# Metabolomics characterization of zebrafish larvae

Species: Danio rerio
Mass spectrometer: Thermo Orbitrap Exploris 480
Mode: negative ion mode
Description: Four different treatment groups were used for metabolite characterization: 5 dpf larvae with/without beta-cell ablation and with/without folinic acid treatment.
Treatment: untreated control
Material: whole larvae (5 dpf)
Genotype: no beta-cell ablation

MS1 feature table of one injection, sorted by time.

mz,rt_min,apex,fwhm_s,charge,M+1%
94.981,9.96,1.6e5,5,-,-
119.035,10.00,4.3e5,5,-,-
112.986,10.02,3.2e5,11,-,-
94.981,10.02,1.9e5,5,-,-
85.004,10.04,4.8e5,30,-,-
270.003,10.05,1.6e5,71,-,-
119.035,10.07,4.5e5,4,-,-
124.002,10.09,3.7e5,5,-,-
94.981,10.10,1.6e5,4,-,-
88.004,10.10,1.3e5,41,-,-
156.001,10.14,8.5e4,144,-,-
116.929,10.18,3.8e5,15,-,-
252.988,10.18,9.5e4,75,-,-
112.986,10.19,2.8e5,3,-,-
174.947,10.24,1.8e5,63,-,-
119.035,10.25,4.4e5,10,-,-
126.965,10.27,2.4e5,43,-,-
120.032,10.27,2.2e5,7,-,-
83.025,10.28,1.1e5,13,-,-
89.024,10.30,9.8e4,6,-,-
116.929,10.33,4.8e5,9,-,-
94.981,10.34,2.0e5,13,-,-
505.988,10.34,9.2e4,65,-,-
94.981,10.39,1.7e5,4,-,-
120.032,10.44,1.9e5,7,-,-
173.958,10.44,1.2e5,107,-,-
94.981,10.45,1.9e5,3,-,-
106.041,10.45,8.5e4,8,-,-
116.929,10.46,4.8e5,10,-,-
124.002,10.46,3.4e5,32,-,-
117.929,10.46,6.5e4,36,-,-
201.136,10.49,6.6e4,16,-,-
89.024,10.50,9.6e4,12,-,-
120.032,10.54,2.0e5,5,-,-
232.979,10.55,2.1e5,120,-,-
174.954,10.55,7.8e4,113,-,-
119.035,10.56,4.7e5,36,-,-
94.981,10.56,2.0e5,9,-,-
131.083,10.56,1.8e5,23,1,7
227.005,10.56,9.3e4,80,-,-
133.014,10.57,3.5e5,51,-,-
112.986,10.57,2.9e5,26,-,-
191.020,10.60,2.8e5,87,-,-
126.965,10.60,2.6e5,36,-,-
179.056,10.60,9.2e4,47,-,-
227.101,10.61,1.1e5,10,-,-
88.004,10.62,1.3e5,55,-,-
152.109,10.63,1.6e5,10,-,-
137.028,10.63,9.5e4,44,-,-
180.067,10.66,7.3e4,3,-,-
85.004,10.68,6.6e5,13,-,-
102.020,10.68,1.1e5,121,-,-
112.986,10.70,3.4e5,32,-,-
93.009,10.70,9.5e4,101,-,-
94.981,10.71,1.5e5,20,-,-
91.004,10.71,7.9e4,12,-,-
95.025,10.73,9.7e4,102,-,-
120.032,10.74,2.1e5,9,-,-
255.108,10.74,8.5e4,14,-,-
187.120,10.76,1.2e5,11,-,-
116.929,10.77,2.6e5,10,-,-
101.024,10.77,2.0e5,9,-,-
166.984,10.77,1.7e5,91,-,-
183.113,10.77,1.7e5,12,-,-
147.030,10.77,9.6e4,40,-,-
196.994,10.78,3.0e5,69,-,-
117.046,10.78,1.5e5,20,1,16
156.997,10.78,1.1e5,147,-,-
243.062,10.78,8.6e4,41,-,-
116.929,10.80,2.4e5,4,-,-
101.024,10.82,1.8e5,8,-,-
75.009,10.82,9.5e4,57,-,-
96.970,10.84,5.0e5,7,-,-
83.025,10.85,1.5e5,47,-,-
115.040,10.86,1.5e5,30,1,9
99.009,10.86,6.8e4,117,-,-
103.015,10.88,1.1e5,44,-,-
116.929,10.89,2.8e5,4,-,-
140.986,10.90,2.6e5,147,-,-
124.002,10.90,1.9e5,4,-,-
117.046,10.90,1.4e5,19,-,-
218.964,10.94,7.4e4,78,-,-
116.929,10.97,3.6e5,9,-,-
119.035,11.01,4.6e5,6,-,-
124.002,11.03,2.9e5,5,-,-
208.935,11.03,2.4e5,57,-,-
210.932,11.03,1.0e5,36,-,-
161.046,11.03,1.0e5,159,-,-
162.982,11.03,1.0e5,12,-,-
96.970,11.05,5.7e5,32,-,-
180.067,11.05,2.4e5,3,-,-
120.032,11.09,2.1e5,11,-,-
89.024,11.09,1.8e5,62,-,-
232.925,11.09,1.5e5,114,-,-
116.929,11.11,3.9e5,7,-,-
87.009,11.12,1.1e5,151,-,-
121.029,11.17,3.7e5,56,-,-
97.041,11.17,9.2e4,72,-,-
111.020,11.18,7.1e4,102,-,-
151.040,11.19,8.2e4,101,-,-
